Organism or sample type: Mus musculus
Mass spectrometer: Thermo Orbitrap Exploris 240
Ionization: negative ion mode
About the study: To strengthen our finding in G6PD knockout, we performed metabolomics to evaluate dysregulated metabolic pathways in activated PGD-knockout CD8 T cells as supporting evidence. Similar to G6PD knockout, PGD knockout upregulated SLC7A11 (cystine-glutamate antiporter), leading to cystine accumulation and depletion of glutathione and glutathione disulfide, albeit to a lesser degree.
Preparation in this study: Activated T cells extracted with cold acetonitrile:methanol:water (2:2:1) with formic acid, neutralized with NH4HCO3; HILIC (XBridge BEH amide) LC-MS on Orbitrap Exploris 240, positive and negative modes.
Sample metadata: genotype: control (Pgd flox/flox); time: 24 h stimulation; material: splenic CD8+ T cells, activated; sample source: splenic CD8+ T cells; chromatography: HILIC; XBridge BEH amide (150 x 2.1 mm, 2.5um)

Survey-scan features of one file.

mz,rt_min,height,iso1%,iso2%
141.017,15.08,2.1e7,-,-
89.024,15.08,1.8e6,-,-
99.006,15.12,2.6e6,-,-
278.929,15.12,1.7e6,5,13
236.919,15.12,1.0e6,3,13
114.980,15.14,8.5e5,-,-
89.024,15.16,2.0e6,-,-
238.994,15.16,1.0e6,7,7
141.017,15.18,5.7e7,-,-
220.945,15.18,1.2e6,3,6
360.931,15.18,9.6e5,7,13
223.020,15.21,7.0e6,-,-
262.955,15.21,2.9e6,5,7
278.987,15.21,1.5e6,6,-
94.981,15.21,1.1e6,-,-
302.948,15.21,9.8e5,6,6
344.957,15.24,1.8e6,9,7
360.988,15.26,2.0e6,8,-
320.997,15.26,1.9e6,9,6
426.960,15.27,1.4e6,10,6
141.013,15.27,9.3e5,-,-
223.020,15.29,1.5e7,-,-
442.992,15.29,1.1e6,-,-
204.971,15.31,1.7e6,-,-
402.999,15.32,1.5e6,11,8
508.964,15.32,1.1e6,12,-
142.020,15.34,8.0e6,-,-
485.003,15.35,8.8e5,-,-
141.017,15.38,2.3e8,4,-
181.010,15.40,6.5e6,-,-
119.017,15.40,1.0e6,-,-
179.038,15.41,1.1e6,-,-
99.006,15.49,9.7e6,-,-
141.013,15.49,2.2e6,-,-
224.023,15.49,2.0e6,-,-
141.017,15.63,3.1e8,4,-
127.001,15.63,2.2e6,-,-
223.020,15.64,4.4e7,-,-
181.009,15.64,7.4e6,-,-
227.693,15.64,9.0e5,-,-
411.990,15.66,8.7e5,-,-
141.017,15.67,3.3e8,4,-
553.988,15.67,1.2e6,-,-
223.020,15.70,4.6e7,-,-
594.990,15.70,1.1e6,12,-
647.972,15.70,8.9e5,-,-
658.001,15.70,8.7e5,-,-
470.032,15.72,3.6e6,-,-
696.990,15.72,1.7e6,-,-
697.999,15.72,1.3e6,-,-
565.969,15.72,1.2e6,-,-
202.079,15.72,1.1e6,-,-
493.994,15.72,9.6e5,-,-
509.022,15.73,5.1e6,13,-
821.004,15.73,2.6e6,23,7
586.974,15.73,1.9e6,-,-
709.979,15.73,1.3e6,52,-
762.962,15.75,2.0e6,-,-
545.972,15.75,1.5e6,11,-
903.007,15.75,1.4e6,27,9
778.993,15.75,1.1e6,69,17
227.691,15.75,9.4e5,-,-
305.023,15.76,7.3e7,9,2
387.025,15.76,5.8e7,12,2
223.020,15.76,4.5e7,6,-
469.029,15.76,3.1e7,-,-
551.032,15.76,1.5e7,14,-
574.994,15.76,8.1e6,14,4
633.036,15.76,7.2e6,17,5
739.001,15.76,4.2e6,21,-
715.039,15.76,3.7e6,18,-
680.958,15.76,2.6e6,-,-
614.986,15.76,2.1e6,64,-
627.976,15.76,2.0e6,13,-
668.978,15.76,1.8e6,21,-
844.965,15.76,1.7e6,22,-
591.025,15.76,1.3e6,-,-
797.042,15.76,1.3e6,25,-
926.968,15.76,1.3e6,26,-
606.971,15.76,1.2e6,14,-
750.981,15.76,1.1e6,49,-
639.957,15.76,1.0e6,-,-
721.960,15.76,9.0e5,46,-
141.017,15.78,3.4e8,4,1
345.014,15.78,1.8e7,8,-
263.013,15.78,1.3e7,-,-
427.018,15.78,1.0e7,11,3
410.986,15.78,9.7e6,-,-
492.990,15.78,8.2e6,-,-
181.009,15.78,7.6e6,-,-
656.997,15.78,5.5e6,-,-
504.971,15.78,8.6e5,-,-
99.006,15.81,1.1e7,-,-
532.983,15.81,2.2e6,-,-
598.955,15.81,1.7e6,-,-
450.979,15.82,2.3e6,12,-
364.959,15.82,1.2e6,7,-
328.985,15.84,6.6e6,7,-
516.951,15.84,1.2e6,-,-
246.981,15.85,7.4e6,5,1
